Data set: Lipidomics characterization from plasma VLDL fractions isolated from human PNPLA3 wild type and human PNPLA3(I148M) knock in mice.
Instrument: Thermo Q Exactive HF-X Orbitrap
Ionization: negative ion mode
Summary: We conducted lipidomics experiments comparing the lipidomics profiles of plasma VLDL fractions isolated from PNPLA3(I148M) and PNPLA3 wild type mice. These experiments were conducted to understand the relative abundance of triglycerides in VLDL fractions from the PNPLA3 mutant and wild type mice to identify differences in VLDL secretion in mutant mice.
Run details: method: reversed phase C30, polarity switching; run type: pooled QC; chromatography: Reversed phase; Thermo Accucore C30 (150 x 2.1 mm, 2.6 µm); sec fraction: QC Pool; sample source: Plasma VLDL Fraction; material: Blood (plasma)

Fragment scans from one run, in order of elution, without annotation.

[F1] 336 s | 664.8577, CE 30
(100.933, 98) (115.920, 100) (158.975, 97) (208.053, 25) (271.705, 31) (314.846, 26) (327.725, 27)

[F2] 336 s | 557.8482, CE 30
(55.370, 12) (61.987, 62) (72.848, 12) (73.388, 13) (84.259, 12) (93.234, 13) (109.311, 13) (210.595, 100) (210.607, 67) (302.594, 45) (464.736, 14)

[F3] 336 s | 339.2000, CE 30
(50.940, 5) (61.981, 5) (99.070, 4) (219.799, 5) (339.200, 100)

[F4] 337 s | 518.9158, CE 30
(61.962, 82) (79.996, 81) (102.112, 77) (142.164, 100) (239.246, 83) (358.709, 85) (449.784, 83) (502.213, 91) (507.521, 86)

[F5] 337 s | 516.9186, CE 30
(55.159, 23) (59.181, 28) (59.812, 22) (73.381, 25) (75.584, 24) (82.782, 23) (91.314, 27) (105.832, 25) (161.860, 29) (213.454, 100) (213.467, 50) (231.569, 25) (302.594, 39) (340.157, 25) (375.807, 26)

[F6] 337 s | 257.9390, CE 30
(56.081, 4) (64.079, 4) (128.009, 8) (220.218, 4) (257.939, 100)

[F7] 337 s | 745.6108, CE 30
(52.896, 64) (57.009, 73) (60.010, 65) (72.881, 86) (74.875, 66) (85.870, 92) (181.949, 65) (228.027, 80) (278.193, 84) (625.270, 77) (658.083, 70) (679.043, 82) (699.598, 100)

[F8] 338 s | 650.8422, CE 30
(100.933, 60) (115.920, 100) (148.851, 34) (158.975, 64) (170.999, 30) (345.416, 29) (582.308, 34) (585.220, 33)

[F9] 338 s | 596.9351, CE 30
(53.051, 40) (100.932, 66) (115.920, 100) (133.969, 42) (158.974, 50) (279.157, 47) (280.228, 47) (381.183, 45) (412.388, 49)

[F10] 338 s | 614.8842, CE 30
(53.792, 9) (62.571, 9) (64.802, 9) (78.133, 8) (110.697, 11) (197.937, 9) (198.578, 8) (205.723, 10) (210.636, 15) (210.648, 100) (272.406, 9) (302.584, 11) (302.602, 32) (374.120, 9) (400.750, 9)

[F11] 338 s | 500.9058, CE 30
(55.059, 79) (104.849, 85) (158.175, 74) (164.077, 100) (169.948, 87) (175.118, 92) (194.858, 76) (430.757, 91)

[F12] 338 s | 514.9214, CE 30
(54.002, 66) (110.959, 65) (147.092, 81) (156.141, 75) (181.150, 81) (189.975, 66) (210.758, 100) (327.118, 80) (397.813, 76) (448.333, 72)

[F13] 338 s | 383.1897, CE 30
(67.996, 18) (116.928, 91) (123.140, 18) (127.128, 18) (162.122, 20) (383.189, 100)

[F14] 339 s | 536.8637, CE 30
(61.987, 100) (107.867, 89) (143.049, 86) (185.065, 95) (202.088, 85) (389.788, 91)

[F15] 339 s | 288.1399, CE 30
(64.037, 23) (79.012, 22) (93.988, 26) (112.985, 71) (157.119, 28) (245.085, 100)

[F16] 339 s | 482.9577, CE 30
(63.019, 88) (77.892, 86) (99.051, 84) (362.852, 100) (481.328, 92)

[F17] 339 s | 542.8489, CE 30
(62.051, 86) (87.011, 81) (158.982, 79) (183.215, 98) (232.881, 95) (234.235, 100) (263.981, 95) (270.766, 82) (328.031, 86) (334.299, 89)

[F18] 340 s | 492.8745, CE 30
(65.940, 20) (87.101, 18) (103.020, 22) (116.149, 23) (121.120, 21) (205.996, 20) (213.986, 100) (403.095, 21) (479.423, 22)

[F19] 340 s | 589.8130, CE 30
(61.936, 53) (61.987, 100) (71.044, 51) (92.087, 61)

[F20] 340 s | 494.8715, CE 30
(81.989, 76) (99.056, 77) (103.896, 80) (139.042, 94) (161.876, 82) (322.704, 100) (323.705, 93) (366.331, 89)

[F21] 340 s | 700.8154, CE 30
(115.920, 21) (158.975, 16) (195.246, 7) (207.016, 8) (210.216, 100) (210.229, 18) (311.320, 9) (354.975, 7) (411.953, 7) (610.310, 8)

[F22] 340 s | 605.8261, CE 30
(61.987, 100) (64.080, 37) (68.017, 27) (71.948, 32) (151.889, 39) (205.755, 38) (267.129, 32) (349.068, 37) (392.000, 30) (469.473, 34)

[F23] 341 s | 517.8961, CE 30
(55.050, 6) (61.987, 23) (77.097, 7) (210.158, 25) (210.170, 100) (286.280, 8) (415.417, 7) (442.749, 7) (475.201, 8)

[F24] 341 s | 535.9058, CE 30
(57.078, 5) (61.987, 30) (63.079, 5) (66.081, 5) (120.839, 6) (180.864, 6) (210.225, 100) (229.832, 6) (240.986, 6) (349.159, 6) (508.999, 7)

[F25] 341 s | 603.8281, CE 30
(61.987, 100) (87.094, 22) (133.896, 22) (165.098, 23) (178.124, 20) (218.960, 20) (273.212, 20) (293.333, 23)

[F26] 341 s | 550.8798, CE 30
(62.974, 74) (108.010, 88) (152.125, 88) (216.085, 100) (292.339, 94)

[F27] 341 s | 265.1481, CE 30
(52.938, 5) (55.965, 6) (60.081, 6) (96.959, 13) (195.846, 5) (210.235, 99) (230.838, 6) (265.148, 100)

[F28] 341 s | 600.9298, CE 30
(73.013, 83) (105.875, 80) (153.891, 100) (179.171, 75) (210.224, 80) (250.001, 79) (348.073, 71) (354.404, 76) (412.692, 71) (419.696, 71)

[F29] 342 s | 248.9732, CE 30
(248.897, 1) (248.943, 1) (248.950, 1) (248.973, 100) (248.997, 1) (249.003, 1) (249.040, 1)

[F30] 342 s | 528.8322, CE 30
(52.990, 92) (55.945, 94) (56.992, 74) (146.129, 89) (162.863, 90) (190.051, 95) (292.137, 87) (358.964, 100) (375.303, 88) (498.145, 93)

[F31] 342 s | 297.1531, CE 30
(70.922, 3) (160.914, 2) (162.205, 2) (221.105, 2) (259.761, 3) (297.153, 100)

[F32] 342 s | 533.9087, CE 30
(61.987, 100) (152.053, 20) (162.196, 22) (246.919, 22) (385.263, 22) (433.078, 23)

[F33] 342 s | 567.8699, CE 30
(61.987, 100) (66.024, 13) (76.913, 13) (106.146, 16) (272.205, 15) (411.320, 15) (481.663, 16)

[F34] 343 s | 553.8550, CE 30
(61.987, 73) (155.987, 28) (214.174, 100) (214.187, 45) (261.813, 25) (323.367, 25) (335.887, 24) (359.216, 29) (476.781, 24)

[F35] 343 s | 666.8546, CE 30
(51.903, 20) (53.024, 15) (100.932, 61) (115.920, 100) (158.975, 52) (319.794, 16) (330.200, 19) (332.204, 18)

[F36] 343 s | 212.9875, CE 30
(68.995, 4) (112.985, 27) (118.923, 7) (128.009, 100) (166.993, 5) (168.989, 30) (180.907, 9)

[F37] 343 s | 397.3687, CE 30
(58.038, 10) (59.013, 32) (130.979, 9) (145.997, 9) (157.158, 9) (195.902, 9) (209.931, 10) (210.170, 54) (210.183, 100) (210.192, 17) (371.292, 9) (397.369, 26)

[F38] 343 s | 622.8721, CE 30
(55.164, 27) (64.080, 28) (78.577, 30) (101.845, 28) (104.312, 23) (136.214, 27) (147.246, 29) (166.223, 27) (214.499, 100) (214.512, 57) (246.099, 27) (279.250, 26)

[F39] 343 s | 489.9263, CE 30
(53.008, 37) (60.077, 38) (61.987, 100) (69.937, 43) (301.170, 40) (387.884, 40)

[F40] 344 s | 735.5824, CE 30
(59.894, 77) (115.142, 83) (167.066, 85) (200.183, 95) (285.284, 94) (599.559, 100)

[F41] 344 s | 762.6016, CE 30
(61.987, 100) (62.041, 5) (134.085, 5) (162.201, 6) (236.951, 5) (425.086, 6) (600.785, 6)

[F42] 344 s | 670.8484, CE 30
(75.012, 68) (99.892, 68) (100.933, 100) (115.920, 83) (194.002, 78) (344.717, 79) (382.453, 88) (468.010, 85)

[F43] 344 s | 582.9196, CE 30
(100.933, 100) (135.122, 82) (138.914, 75) (158.975, 85) (162.207, 70) (267.049, 85) (281.316, 78) (305.318, 80) (331.675, 83) (359.386, 84) (424.012, 73) (472.523, 71)

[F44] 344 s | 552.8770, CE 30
(62.898, 26) (77.053, 29) (84.932, 35) (99.858, 24) (135.147, 27) (143.838, 31) (213.905, 100) (213.918, 51) (238.997, 27) (266.057, 24) (503.184, 32)

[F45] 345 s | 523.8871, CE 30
(53.912, 14) (61.987, 79) (63.903, 13) (117.089, 14) (213.033, 100) (220.048, 12) (266.068, 13) (267.120, 13) (296.727, 16) (309.894, 13) (332.857, 14) (341.938, 17)

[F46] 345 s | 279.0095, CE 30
(51.045, 6) (91.010, 7) (128.009, 100) (162.203, 10) (226.805, 6) (232.925, 7) (262.259, 7)

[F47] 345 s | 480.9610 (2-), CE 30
(70.117, 22) (91.552, 21) (92.602, 22) (99.386, 20) (128.196, 24) (173.919, 24) (178.744, 24) (194.425, 23) (214.503, 100) (228.652, 30) (250.386, 23) (282.006, 24) (302.593, 28) (358.627, 25) (633.122, 24) (653.495, 25) (689.001, 23) (878.301, 29)

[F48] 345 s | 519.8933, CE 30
(50.564, 8) (60.093, 8) (61.987, 64) (63.399, 7) (115.375, 7) (123.168, 8) (178.457, 9) (195.478, 8) (199.159, 7) (210.317, 100) (210.330, 20) (217.808, 7) (239.394, 7) (302.604, 26)

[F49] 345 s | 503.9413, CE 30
(61.987, 100) (87.997, 56) (155.120, 46) (302.020, 52) (359.742, 54)

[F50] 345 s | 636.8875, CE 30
(77.103, 68) (103.131, 64) (162.188, 100) (258.758, 72) (353.672, 75)

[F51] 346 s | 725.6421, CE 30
(55.000, 94) (61.977, 86) (83.923, 82) (320.274, 85) (402.077, 84) (404.922, 83) (423.664, 100)

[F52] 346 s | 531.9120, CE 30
(58.002, 8) (61.987, 17) (70.103, 9) (89.095, 8) (210.912, 100) (315.699, 8) (340.242, 8)

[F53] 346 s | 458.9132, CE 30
(62.967, 82) (75.890, 82) (84.918, 99) (95.995, 90) (162.171, 86) (167.806, 92) (167.995, 81) (186.003, 96) (267.726, 100) (297.921, 80) (319.029, 84)

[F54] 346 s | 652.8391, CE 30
(100.933, 87) (115.920, 100) (122.900, 19) (134.823, 22) (158.975, 54) (160.929, 25) (176.021, 22) (225.813, 20) (258.107, 19) (319.163, 19) (339.246, 22) (401.234, 20) (555.237, 25) (620.289, 22)

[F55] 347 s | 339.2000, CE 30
(162.909, 5) (181.886, 5) (186.162, 4) (212.767, 19) (212.780, 15) (240.217, 5) (242.188, 4) (242.204, 5) (327.056, 5) (339.200, 100)

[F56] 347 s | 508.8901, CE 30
(74.903, 93) (82.109, 93) (88.052, 92) (149.908, 96) (167.141, 89) (410.422, 100)

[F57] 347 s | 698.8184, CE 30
(78.975, 50) (100.932, 66) (104.092, 51) (115.920, 100) (158.975, 50) (196.997, 55) (204.161, 55) (210.823, 51) (293.871, 47) (315.026, 50) (350.174, 54)

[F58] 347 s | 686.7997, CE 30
(55.004, 72) (382.156, 80) (383.275, 94) (477.945, 82) (564.884, 100) (588.285, 82)

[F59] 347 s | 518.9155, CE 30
(54.905, 80) (61.987, 87) (144.058, 96) (162.077, 93) (162.167, 100) (180.226, 95) (204.066, 86) (297.249, 92)

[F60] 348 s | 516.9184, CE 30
(66.640, 16) (90.091, 15) (91.146, 16) (91.846, 14) (97.215, 14) (133.880, 15) (161.629, 15) (196.404, 16) (213.465, 100) (225.990, 18) (302.604, 25)

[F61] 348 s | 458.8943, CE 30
(51.247, 20) (94.110, 24) (107.666, 21) (122.421, 23) (165.528, 30) (214.495, 51) (214.507, 100) (302.606, 31) (384.595, 25)

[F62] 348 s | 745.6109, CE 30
(69.088, 75) (79.878, 73) (100.933, 76) (101.055, 78) (165.804, 81) (320.742, 77) (357.781, 72) (473.676, 88) (485.400, 81) (527.495, 99) (536.327, 91) (579.616, 95) (642.427, 82) (665.787, 88) (698.296, 84) (699.100, 100)

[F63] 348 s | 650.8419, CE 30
(60.023, 8) (70.049, 8) (71.952, 10) (100.933, 26) (115.920, 35) (158.975, 25) (160.040, 9) (175.900, 9) (210.237, 52) (210.250, 100) (212.155, 11)

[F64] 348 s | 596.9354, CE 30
(100.933, 23) (115.919, 16) (129.003, 10) (142.867, 9) (171.195, 10) (210.225, 51) (210.238, 100) (218.030, 12) (240.901, 9) (372.702, 10) (428.233, 10) (486.057, 11) (494.910, 10)

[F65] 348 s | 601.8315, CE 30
(61.987, 100) (64.080, 79) (120.010, 64) (210.218, 86) (215.992, 64) (592.017, 67) (597.515, 82)

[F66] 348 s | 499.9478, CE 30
(55.977, 7) (61.987, 35) (79.930, 8) (123.835, 7) (126.851, 8) (210.195, 100) (210.208, 16) (232.938, 7) (303.309, 7) (339.139, 7) (358.693, 8) (417.269, 7) (429.121, 8) (439.074, 7) (440.284, 8) (490.567, 9)

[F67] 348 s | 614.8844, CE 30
(53.057, 58) (85.080, 68) (115.920, 100) (139.060, 57) (153.125, 66) (158.975, 66) (295.888, 65) (381.316, 81) (520.500, 67)

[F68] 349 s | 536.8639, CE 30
(54.998, 48) (61.987, 75) (66.977, 52) (73.092, 45) (162.194, 54) (197.047, 50) (204.880, 54) (210.755, 100) (234.881, 48) (235.981, 55) (385.222, 51)

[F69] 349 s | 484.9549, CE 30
(52.998, 10) (86.002, 11) (186.954, 11) (190.212, 11) (191.127, 10) (210.757, 100) (263.046, 12)

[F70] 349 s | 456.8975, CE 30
(94.110, 79) (96.893, 78) (117.049, 88) (171.792, 93) (180.845, 96) (251.159, 90) (290.189, 100) (295.965, 85) (313.707, 93) (325.205, 86) (344.211, 87) (433.408, 83)

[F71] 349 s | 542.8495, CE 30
(91.034, 12) (107.140, 12) (205.846, 9) (210.241, 16) (210.248, 49) (210.260, 100)

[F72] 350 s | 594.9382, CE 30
(70.971, 67) (85.917, 75) (90.946, 74) (140.040, 93) (162.202, 78) (178.032, 77) (308.752, 75) (353.789, 100) (376.206, 76) (413.295, 84) (494.071, 76) (576.105, 88)

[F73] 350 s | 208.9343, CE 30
(74.925, 82) (98.018, 73) (108.953, 88) (112.984, 96) (114.069, 74) (121.029, 100) (207.042, 76)

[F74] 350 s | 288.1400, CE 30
(112.985, 47) (124.126, 31) (162.950, 33) (189.947, 28) (245.085, 100)
